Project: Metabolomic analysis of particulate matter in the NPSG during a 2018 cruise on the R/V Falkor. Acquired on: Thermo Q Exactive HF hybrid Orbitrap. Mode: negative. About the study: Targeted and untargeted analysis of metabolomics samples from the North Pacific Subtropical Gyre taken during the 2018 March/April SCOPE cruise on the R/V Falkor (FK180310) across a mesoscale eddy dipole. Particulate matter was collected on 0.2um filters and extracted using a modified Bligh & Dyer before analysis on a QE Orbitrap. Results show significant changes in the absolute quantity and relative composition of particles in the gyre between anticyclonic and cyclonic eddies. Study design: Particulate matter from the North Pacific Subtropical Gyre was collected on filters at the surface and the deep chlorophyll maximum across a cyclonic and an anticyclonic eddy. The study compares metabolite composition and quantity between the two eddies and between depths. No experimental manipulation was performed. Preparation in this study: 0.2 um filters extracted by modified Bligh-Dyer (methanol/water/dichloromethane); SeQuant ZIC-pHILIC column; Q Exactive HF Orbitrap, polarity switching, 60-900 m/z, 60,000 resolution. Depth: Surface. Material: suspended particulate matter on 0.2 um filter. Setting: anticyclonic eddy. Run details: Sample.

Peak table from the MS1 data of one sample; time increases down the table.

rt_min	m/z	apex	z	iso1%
3.73	60.976	1.3e5	-	-
3.73	287.151	8.7e4	-	-
3.74	165.077	1.3e5	-	-
3.74	78.918	1.2e5	-	-
3.74	231.124	1.2e5	-	-
3.76	373.187	1.5e5	-	-
3.77	319.140	1.3e5	-	-
3.79	134.046	4.8e5	-	-
3.79	161.045	1.6e5	-	-
3.82	65.013	4.5e5	-	-
3.82	81.045	4.1e5	-	-
3.82	111.055	3.7e5	-	-
3.82	134.035	2.9e5	-	-
3.82	123.055	2.8e5	-	-
3.82	122.035	2.2e5	-	-
3.82	108.019	1.8e5	-	-
3.82	99.019	1.7e5	-	-
3.82	261.135	1.4e5	-	-
3.82	121.040	1.2e5	-	-
3.83	82.029	5.8e5	-	-
3.83	92.024	5.6e5	-	-
3.83	68.013	4.5e5	-	-
3.83	136.051	4.0e5	-	-
3.83	65.997	3.8e5	-	-
3.83	150.066	3.3e5	-	-
3.83	124.051	3.3e5	-	-
3.83	163.062	3.2e5	-	-
3.83	110.035	3.1e5	-	-
3.83	138.066	2.8e5	-	-
3.83	107.024	2.4e5	-	-
3.83	125.035	1.9e5	-	-
3.83	96.056	1.9e5	-	-
3.83	147.066	1.8e5	-	-
3.83	100.039	1.7e5	-	-
3.83	146.071	1.5e5	-	-
3.83	137.035	1.5e5	-	-
3.83	95.024	1.4e5	-	-
3.83	111.019	1.3e5	-	-
3.83	157.015	9.5e4	-	-
3.85	89.023	9.8e4	-	-
3.86	61.036	1.9e5	-	-
3.86	227.314	1.8e5	-	-
3.86	103.039	1.4e5	-	-
3.88	137.044	1.7e5	-	-
3.88	123.044	1.1e5	-	-
3.88	433.245	9.4e4	-	-
3.89	119.034	1.8e5	-	-
3.89	389.182	1.5e5	-	-
3.89	127.075	8.1e4	-	-
3.91	60.869	5.1e5	-	-
3.91	191.093	1.1e5	-	-
3.91	215.165	1.1e5	-	-
3.92	331.140	1.5e5	-	-
3.92	97.040	1.3e5	-	-
3.95	60.967	5.7e5	-	-
3.95	93.000	2.7e5	-	-
3.95	61.027	1.8e5	-	-
3.95	247.082	1.6e5	-	-
3.95	373.187	1.4e5	-	-
3.95	189.113	9.3e4	-	-
3.95	125.060	8.4e4	-	-
3.97	227.317	2.2e5	-	-
3.97	61.009	1.7e5	-	-
3.97	166.050	1.1e5	-	-
3.98	60.974	1.8e5	-	-
3.98	359.171	8.2e4	-	-
4.00	331.176	1.8e5	-	-
4.00	178.080	1.3e5	-	-
4.00	157.086	1.2e5	-	-
4.01	83.049	1.4e5	-	-
4.01	169.050	8.2e4	-	-
4.03	60.957	2.1e5	-	-
4.04	180.093	2.0e5	-	-
4.04	311.169	1.4e5	-	-
4.04	78.918	9.7e4	-	-
4.04	96.984	8.4e4	-	-
4.06	114.935	5.8e5	-	-
4.06	391.198	2.5e5	-	-
4.06	121.028	1.3e5	-	-
4.06	260.122	1.3e5	-	-
4.06	393.213	1.2e5	-	-
4.06	93.008	1.2e5	-	-
4.06	122.035	1.1e5	-	-
4.06	213.113	9.2e4	-	-
4.08	345.156	1.7e5	-	-
4.08	389.182	1.4e5	-	-
4.08	293.124	1.4e5	-	-
4.08	127.075	1.2e5	-	-
4.09	161.045	1.9e5	-	-
4.09	133.051	1.5e5	-	-
4.09	277.166	1.5e5	-	-
4.09	128.034	1.2e5	-	-
4.09	162.066	1.1e5	-	-
4.09	287.150	9.5e4	-	-
4.11	168.004	2.3e5	-	-
4.11	138.066	2.0e5	-	-
4.11	203.056	1.0e5	-	-
4.12	180.090	1.6e5	-	-
4.14	299.150	1.6e5	-	-
4.14	301.166	1.2e5	-	-
4.14	321.156	1.1e5	-	-
4.14	111.044	1.0e5	-	-
4.14	299.114	1.0e5	-	-
4.15	189.113	1.2e5	-	-
4.15	205.108	1.0e5	-	-
4.15	125.899	9.7e4	-	-
4.17	60.870	5.0e5	-	-
4.17	101.023	1.9e5	-	-
4.17	243.087	1.5e5	-	-
4.17	329.161	1.2e5	-	-
4.18	114.935	4.9e5	-	-
4.18	117.055	1.1e5	-	-
4.18	293.160	9.5e4	-	-
4.20	60.974	1.6e5	-	-
4.20	290.133	1.2e5	-	-
4.21	227.312	1.4e5	-	-
4.21	100.039	1.3e5	-	-
4.21	89.023	1.1e5	-	-
4.21	319.140	1.1e5	-	-
4.21	214.080	7.1e4	-	-
4.23	84.008	1.4e5	-	-
4.24	164.071	2.2e5	-	-
4.26	137.940	1.6e5	-	-
4.26	225.113	1.2e5	-	-
4.29	65.997	2.2e5	-	-
4.29	345.155	1.3e5	-	-
4.29	205.108	7.9e4	-	-
4.30	278.133	2.1e5	-	-
4.30	169.086	1.0e5	-	-
4.30	105.935	1.0e5	-	-
4.32	293.161	1.1e5	-	-
4.32	200.173	1.1e5	-	-
4.33	165.018	1.3e5	-	-
4.33	99.019	1.3e5	-	-
4.33	127.075	1.1e5	-	-
4.35	373.187	1.2e5	-	-
4.35	123.044	1.0e5	-	-
4.35	143.034	8.4e4	-	-
4.36	119.034	1.7e5	-	-
4.36	227.201	1.2e5	-	-
4.36	562.874	1.2e5	-	-
4.38	124.998	8.9e4	-	-
4.38	185.118	8.3e4	-	-
4.39	121.051	5.5e5	-	-
4.39	120.056	5.4e5	-	-
4.39	105.045	5.3e5	-	-
4.39	131.035	4.9e5	-	-
4.39	118.040	4.5e5	-	-
4.39	171.067	4.3e5	-	-
4.39	130.040	4.3e5	-	-
4.39	148.051	4.2e5	-	-
4.39	123.055	4.1e5	-	-
4.39	134.035	3.9e5	-	-
4.39	157.051	3.3e5	-	-
4.39	186.078	3.3e5	-	-
4.39	97.065	3.2e5	-	-
4.39	163.062	3.1e5	-	-
4.39	147.066	3.1e5	-	-
4.39	149.994	2.9e5	-	-
4.39	146.071	2.8e5	-	-
4.39	61.036	2.5e5	-	-
4.39	162.066	2.4e5	-	-
4.39	189.077	2.4e5	-	-
4.39	124.051	2.3e5	-	-
4.39	173.082	2.3e5	-	-
4.39	138.066	2.1e5	-	-
4.39	122.035	2.1e5	-	-
4.39	61.005	1.7e5	-	-
4.39	190.073	1.7e5	-	-
4.39	287.114	1.5e5	-	-
4.39	121.040	1.5e5	-	-
4.39	319.140	1.3e5	-	-
4.39	198.078	1.1e5	-	-
4.39	261.135	1.1e5	-	-
4.39	169.050	7.5e4	-	-
4.41	111.019	1.8e5	-	-
4.41	247.082	1.4e5	-	-
4.41	191.092	1.1e5	-	-
4.42	194.905	1.1e5	-	-
4.44	231.124	1.2e5	-	-
4.46	92.024	3.8e5	-	-
4.46	61.009	1.5e5	-	-
4.47	82.040	4.7e5	-	-
4.47	65.013	3.9e5	-	-
4.47	61.027	2.8e5	-	-
4.47	285.135	1.2e5	-	-
4.47	121.065	8.0e4	-	-
4.49	60.974	2.0e5	-	-
4.49	241.108	2.0e5	-	-
4.50	60.978	1.4e5	-	-
4.53	215.165	1.4e5	-	-
4.55	60.870	4.9e5	-	-
4.55	172.007	2.2e5	-	-
4.55	405.213	1.2e5	-	-
4.55	119.034	8.7e4	-	-
4.58	199.097	1.4e5	-	-
4.58	121.028	1.3e5	-	-
4.58	103.039	1.1e5	-	-
4.58	150.055	1.1e5	-	-
4.59	135.944	3.5e5	-	-
4.59	349.187	1.5e5	-	-
4.59	137.940	1.4e5	-	-
4.59	562.875	9.9e4	-	-
4.59	225.113	9.0e4	-	-
4.59	78.918	8.8e4	-	-
4.61	80.964	3.9e5	-	-
4.61	128.034	1.4e5	-	-
4.61	60.979	1.4e5	-	-
4.61	157.086	1.0e5	-	-
4.62	75.993	1.9e5	-	-
4.62	146.965	1.2e5	-	-
4.62	227.316	1.1e5	-	-
4.62	100.039	1.0e5	-	-
4.64	105.045	5.7e5	-	-
4.64	131.035	5.3e5	-	-
4.64	130.040	4.6e5	-	-
4.64	105.959	4.1e5	-	-
4.64	121.051	4.1e5	-	-
4.64	157.051	3.4e5	-	-
4.64	171.067	3.4e5	-	-
4.64	107.043	3.2e5	-	-
4.64	118.040	3.1e5	-	-
4.64	186.078	2.9e5	-	-
4.64	138.066	2.1e5	-	-
4.64	146.071	1.8e5	-	-
4.64	95.024	1.4e5	-	-
4.64	213.073	9.4e4	-	-
4.64	357.192	7.4e4	-	-
4.65	80.011	1.3e5	-	-
4.67	157.015	1.4e5	-	-
4.68	61.027	2.5e5	-	-
4.68	97.039	1.0e5	-	-
4.70	60.869	5.0e5	-	-
4.70	61.002	4.6e5	-	-
4.70	82.040	4.4e5	-	-
4.70	111.055	1.8e5	-	-
4.71	169.086	1.4e5	-	-
4.71	277.166	9.2e4	-	-
4.73	163.062	2.7e5	-	-
4.73	316.739	2.6e5	-	-
4.73	299.114	1.0e5	-	-
4.73	261.098	1.0e5	-	-
4.73	135.055	9.4e4	-	-
4.75	215.837	1.6e5	-	-
4.75	60.974	1.3e5	-	-
4.75	200.173	1.1e5	-	-
4.76	165.019	1.2e5	-	-
4.78	80.916	1.2e5	-	-
4.78	389.182	1.1e5	-	-
4.79	60.870	4.0e5	-	-
4.79	213.073	1.3e5	-	-
4.79	103.039	1.2e5	-	-
4.81	83.049	1.1e5	-	-
4.82	227.092	1.7e5	-	-
4.82	285.135	1.6e5	-	-
4.82	194.905	1.5e5	-	-
4.82	336.328	1.5e5	-	-
4.82	261.135	1.3e5	-	-
4.84	115.075	3.8e5	-	-
4.84	61.027	2.9e5	-	-
4.84	122.035	2.1e5	-	-
4.84	110.035	1.8e5	-	-
4.84	162.066	1.5e5	-	-
4.84	125.035	1.0e5	-	-
4.85	60.957	2.1e5	-	-
4.85	124.051	1.5e5	-	-
4.85	150.055	1.2e5	-	-
4.88	79.956	1.8e5	-	-
4.88	119.034	1.7e5	-	-
4.88	61.009	1.4e5	-	-
4.88	349.187	1.1e5	-	-
4.88	123.901	1.0e5	-	-
4.90	219.175	3.8e5	-	-
4.90	84.008	1.6e5	-	-
4.90	101.034	1.5e5	-	-
4.90	225.113	8.7e4	-	-
4.91	227.312	2.0e5	-	-
4.91	325.185	1.1e5	-	-
4.93	157.086	1.8e5	-	-
4.93	331.177	1.3e5	-	-
4.94	215.074	1.2e5	-	-
4.97	95.024	1.1e5	-	-
4.97	329.161	1.1e5	-	-
4.99	80.011	1.4e5	-	-
4.99	213.113	9.8e4	-	-
4.99	199.097	8.7e4	-	-
5.00	257.140	1.8e5	-	-
5.00	215.165	1.7e5	-	-
5.02	311.169	1.4e5	-	-
5.02	124.998	1.4e5	-	-
5.02	247.082	1.0e5	-	-
5.05	124.051	1.6e5	-	-
5.05	231.124	1.2e5	-	-
5.06	114.019	1.9e5	-	-
5.06	249.098	1.5e5	-	-
5.08	100.039	1.5e5	-	-
5.08	299.114	1.1e5	-	-
5.08	319.140	9.3e4	-	-
5.09	130.086	3.6e5	-	-
5.09	125.060	1.2e5	-	-
5.09	345.156	1.1e5	-	-
5.09	357.192	1.0e5	-	-
5.09	261.098	9.8e4	-	-
5.12	61.009	1.5e5	-	-
5.14	363.167	1.6e5	-	-
5.14	260.122	1.1e5	-	-
5.14	99.019	8.2e4	-	-
5.16	108.056	8.5e4	-	-
5.17	135.970	4.7e5	-	-
5.17	68.013	4.7e5	-	-
5.17	133.051	2.8e5	-	-
5.17	111.019	1.4e5	-	-
5.20	118.040	4.1e5	-	-
5.20	116.933	3.5e5	-	-
5.20	146.071	1.6e5	-	-
5.20	215.165	1.1e5	-	-
5.22	321.156	1.0e5	-	-
5.23	60.870	5.2e5	-	-
5.23	61.027	1.7e5	-	-
5.23	301.166	1.4e5	-	-
5.23	150.055	8.3e4	-	-
5.23	285.135	7.8e4	-	-
5.25	137.940	1.4e5	-	-
5.25	329.161	1.1e5	-	-
5.26	61.009	1.5e5	-	-
5.26	80.011	9.0e4	-	-
5.28	71.013	1.2e5	-	-
5.28	243.160	1.2e5	-	-
5.28	255.087	7.3e4	-	-
5.29	60.978	1.1e5	-	-
5.31	249.098	1.7e5	-	-
5.31	331.140	1.6e5	-	-
5.31	180.957	1.2e5	-	-
5.32	200.173	1.3e5	-	-
5.32	167.070	9.3e4	-	-
5.35	60.974	1.3e5	-	-
5.37	105.045	4.9e5	-	-
5.37	120.056	4.8e5	-	-
5.37	121.051	4.7e5	-	-
5.37	118.040	3.8e5	-	-
5.37	130.040	3.7e5	-	-
5.37	163.062	3.5e5	-	-
5.37	131.035	3.4e5	-	-
5.37	133.051	3.4e5	-	-
5.37	171.067	2.9e5	-	-
5.37	107.024	2.7e5	-	-
5.37	147.066	2.6e5	-	-
5.37	96.055	1.6e5	-	-
5.38	82.029	4.5e5	-	-
5.38	92.024	4.2e5	-	-
5.38	134.035	3.5e5	-	-
5.38	150.066	3.2e5	-	-
5.38	97.040	2.2e5	-	-
5.38	100.039	1.8e5	-	-
5.38	359.172	1.2e5	-	-
5.40	93.033	3.3e5	-	-
5.40	227.309	1.9e5	-	-
5.40	373.187	1.4e5	-	-
5.40	80.916	1.3e5	-	-
5.40	562.875	1.0e5	-	-
5.41	227.201	1.4e5	-	-
5.43	299.150	1.7e5	-	-
5.44	114.935	5.6e5	-	-
5.44	115.039	2.1e5	-	-
5.44	103.039	1.0e5	-	-
5.47	245.139	1.7e5	-	-
5.47	336.328	1.5e5	-	-
5.49	123.055	4.2e5	-	-
5.49	136.051	3.4e5	-	-
5.49	121.040	1.3e5	-	-
5.50	319.140	1.5e5	-	-
5.50	299.114	1.3e5	-	-
5.50	151.039	1.0e5	-	-
5.50	122.060	9.7e4	-	-
5.52	61.009	1.7e5	-	-
5.52	189.113	1.2e5	-	-
5.52	375.166	1.1e5	-	-
5.54	219.124	2.6e5	-	-
5.54	261.098	1.5e5	-	-
5.54	255.088	9.1e4	-	-
5.54	185.118	7.1e4	-	-
5.55	61.027	2.6e5	-	-
5.55	213.073	9.1e4	-	-
5.57	157.015	1.2e5	-	-
5.57	125.899	7.7e4	-	-
5.57	214.081	7.4e4	-	-
5.57	216.095	6.4e4	-	-
5.58	291.145	3.5e5	-	-
5.58	405.213	1.3e5	-	-
5.58	78.918	1.2e5	-	-
5.58	111.044	1.1e5	-	-
5.58	169.086	1.1e5	-	-
5.58	403.198	1.0e5	-	-
5.58	349.151	9.9e4	-	-
5.58	191.056	9.6e4	-	-
5.58	157.086	9.5e4	-	-
5.58	291.109	9.1e4	-	-
5.60	231.087	4.0e5	-	-
5.61	61.002	3.3e5	-	-
5.61	66.009	2.4e5	-	-
